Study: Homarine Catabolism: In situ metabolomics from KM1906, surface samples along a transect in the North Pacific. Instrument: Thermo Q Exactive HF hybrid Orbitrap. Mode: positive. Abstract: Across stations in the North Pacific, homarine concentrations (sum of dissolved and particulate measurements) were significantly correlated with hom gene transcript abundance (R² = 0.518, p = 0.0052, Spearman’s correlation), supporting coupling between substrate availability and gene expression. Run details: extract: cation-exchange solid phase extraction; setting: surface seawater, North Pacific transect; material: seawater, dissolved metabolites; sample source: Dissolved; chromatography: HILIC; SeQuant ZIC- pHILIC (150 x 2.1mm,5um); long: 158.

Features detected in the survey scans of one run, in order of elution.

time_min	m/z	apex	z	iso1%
14.26	354.051	2.4e4	-	-
14.26	166.916	1.7e4	-	-
14.26	281.983	1.7e4	-	-
14.28	378.906	4.0e4	-	-
14.28	184.949	2.5e4	-	-
14.29	240.956	6.0e4	-	-
14.29	204.913	4.7e4	-	-
14.29	239.923	3.8e4	-	-
14.29	618.805	2.6e4	-	-
14.29	342.900	2.5e4	-	-
14.29	520.355	2.3e4	-	-
14.29	224.979	2.2e4	-	-
14.29	223.945	2.0e4	-	-
14.29	295.973	1.9e4	-	-
14.29	205.947	1.8e4	-	-
14.29	111.039	1.8e4	-	-
14.31	284.870	6.1e4	-	-
14.31	498.855	4.2e4	-	-
14.31	297.898	3.4e4	-	-
14.31	404.819	2.4e4	-	-
14.31	244.024	2.3e4	-	-
14.31	319.880	2.3e4	-	-
14.31	460.815	2.2e4	-	-
14.31	613.849	2.1e4	-	-
14.31	493.900	2.1e4	-	-
14.31	303.915	2.0e4	-	-
14.31	306.852	1.8e4	-	-
14.31	354.027	1.6e4	-	-
14.32	278.862	4.3e4	-	-
14.34	417.847	2.7e4	-	-
14.34	335.910	2.0e4	-	-
14.35	240.906	6.1e4	-	-
14.35	179.010	5.4e4	-	-
14.35	412.891	2.9e4	-	-
14.35	176.962	2.3e4	-	-
14.37	450.904	2.3e4	-	-
14.37	215.961	2.0e4	-	-
14.37	295.918	1.7e4	-	-
14.37	380.885	1.7e4	-	-
14.37	183.102	1.6e4	-	-
14.37	211.169	1.5e4	-	-
14.38	607.870	4.0e4	-	-
14.38	601.853	2.6e4	-	-
14.38	445.949	2.2e4	-	-
14.38	727.819	1.8e4	-	-
14.38	491.815	1.8e4	-	-
14.38	171.102	1.6e4	-	-
14.38	198.934	1.6e4	-	-
14.40	486.859	2.9e4	-	-
14.40	130.061	1.8e4	-	-
14.42	254.973	2.7e4	-	-
14.42	100.040	1.6e4	-	-
14.43	366.910	3.6e4	-	-
14.43	135.024	2.2e4	-	-
14.43	595.000	1.9e4	-	-
14.43	356.279	1.6e4	-	-
14.45	597.959	8.7e4	-	-
14.45	363.016	8.4e4	-	-
14.45	482.965	8.1e4	-	-
14.45	593.004	7.3e4	-	-
14.45	602.915	6.7e4	-	-
14.45	292.942	4.5e4	-	-
14.45	707.998	4.3e4	-	-
14.45	827.947	2.7e4	-	-
14.45	596.898	2.4e4	-	-
14.45	716.847	2.2e4	-	-
14.45	822.992	1.9e4	-	-
14.45	721.802	1.8e4	-	-
14.45	440.993	1.8e4	-	-
14.45	560.942	1.6e4	-	-
14.45	484.961	1.5e4	-	-
14.46	60.058	4.8e4	-	-
14.46	481.904	3.4e4	-	-
14.46	599.956	2.5e4	-	-
14.46	407.936	1.6e4	-	-
14.46	139.050	1.6e4	-	-
14.48	85.051	7.4e4	-	-
14.48	120.056	6.1e4	-	-
14.48	712.953	5.7e4	-	-
14.48	101.071	4.2e4	-	-
14.48	97.051	2.7e4	-	-
14.48	135.067	1.9e4	-	-
14.48	173.081	1.6e4	-	-
14.49	96.056	8.5e4	-	-
14.49	97.040	7.8e4	-	-
14.49	96.045	7.6e4	-	-
14.49	230.995	6.1e4	-	-
14.49	85.077	5.5e4	-	-
14.49	97.077	5.0e4	-	-
14.49	69.045	4.4e4	-	-
14.49	123.055	3.9e4	-	-
14.49	107.061	3.3e4	-	-
14.49	86.097	3.0e4	-	-
14.49	144.081	2.9e4	-	-
14.49	722.864	2.7e4	-	-
14.49	106.066	2.4e4	-	-
14.49	70.041	2.3e4	-	-
14.49	136.062	2.1e4	-	-
14.49	166.050	2.1e4	-	-
14.49	211.005	2.1e4	-	-
14.49	73.040	2.0e4	-	-
14.49	108.045	1.9e4	-	-
14.49	680.891	1.9e4	-	-
14.49	161.059	1.7e4	-	-
14.49	325.999	1.6e4	-	-
14.51	372.927	8.1e4	-	-
14.51	251.991	6.9e4	-	-
14.51	235.951	6.6e4	-	-
14.51	487.921	6.5e4	-	-
14.51	223.977	6.1e4	-	-
14.51	478.010	5.6e4	-	-
14.51	717.909	4.8e4	-	-
14.51	77.039	4.2e4	-	-
14.51	711.891	2.3e4	-	-
14.51	330.954	2.1e4	-	-
14.51	375.930	2.0e4	-	-
14.51	675.937	2.0e4	-	-
14.53	250.018	2.7e4	-	-
14.53	110.060	2.3e4	-	-
14.53	604.911	2.0e4	-	-
14.53	606.808	1.8e4	-	-
14.53	227.298	1.8e4	-	-
14.53	109.076	1.7e4	-	-
14.53	261.143	1.6e4	-	-
14.53	211.062	1.6e4	-	-
14.54	492.876	4.2e4	-	-
14.54	261.943	2.2e4	-	-
14.54	129.091	1.6e4	-	-
14.54	230.175	1.6e4	-	-
14.56	285.964	4.5e4	-	-
14.56	612.825	2.8e4	-	-
14.56	455.860	2.3e4	-	-
14.56	402.867	1.6e4	-	-
14.57	377.882	5.7e4	-	-
14.57	218.975	5.5e4	-	-
14.57	166.015	5.0e4	-	-
14.57	333.969	3.7e4	-	-
14.57	497.832	2.6e4	-	-
14.57	241.003	2.5e4	-	-
14.57	251.985	2.4e4	-	-
14.57	371.865	2.4e4	-	-
14.57	382.130	1.9e4	-	-
14.57	281.008	1.8e4	-	-
14.57	124.040	1.7e4	-	-
14.59	264.884	3.7e4	-	-
14.59	502.787	2.8e4	-	-
14.59	405.913	2.6e4	-	-
14.59	236.985	2.0e4	-	-
14.59	105.034	2.0e4	-	-
14.59	369.135	2.0e4	-	-
14.59	259.929	1.7e4	-	-
14.60	338.924	4.5e4	-	-
14.60	158.913	3.6e4	-	-
14.60	373.950	3.4e4	-	-
14.60	144.934	2.9e4	-	-
14.60	460.815	2.2e4	-	-
14.60	227.295	1.9e4	-	-
14.60	125.082	1.9e4	-	-
14.60	172.097	1.9e4	-	-
14.60	340.348	1.8e4	-	-
14.60	216.160	1.8e4	-	-
14.60	384.833	1.6e4	-	-
14.60	288.289	1.6e4	-	-
14.60	535.872	1.5e4	-	-
14.62	260.001	9.0e4	-	-
14.62	284.870	6.5e4	-	-
14.62	378.906	5.7e4	-	-
14.62	340.865	4.9e4	-	-
14.62	300.928	4.2e4	-	-
14.62	319.879	3.1e4	-	-
14.62	295.973	2.5e4	-	-
14.62	404.819	2.4e4	-	-
14.62	618.804	2.0e4	-	-
14.62	199.930	1.9e4	-	-
14.62	99.067	1.9e4	-	-
14.62	613.850	1.8e4	-	-
14.62	493.900	1.6e4	-	-
14.63	420.877	5.0e4	-	-
14.63	498.855	4.8e4	-	-
14.63	224.979	2.8e4	-	-
14.63	306.852	2.5e4	-	-
14.63	354.051	2.4e4	-	-
14.63	576.833	2.0e4	-	-
14.63	101.108	1.9e4	-	-
14.63	133.134	1.6e4	-	-
14.65	204.913	6.6e4	-	-
14.65	240.956	6.1e4	-	-
14.65	239.923	5.3e4	-	-
14.65	342.900	3.7e4	-	-
14.65	442.860	2.2e4	-	-
14.65	520.837	2.1e4	-	-
14.65	238.888	2.0e4	-	-
14.65	166.916	2.0e4	-	-
14.65	223.945	1.9e4	-	-
14.65	270.885	1.9e4	-	-
14.65	419.881	1.8e4	-	-
14.65	228.105	1.7e4	-	-
14.65	360.868	1.7e4	-	-
14.65	451.928	1.6e4	-	-
14.66	180.894	3.5e4	-	-
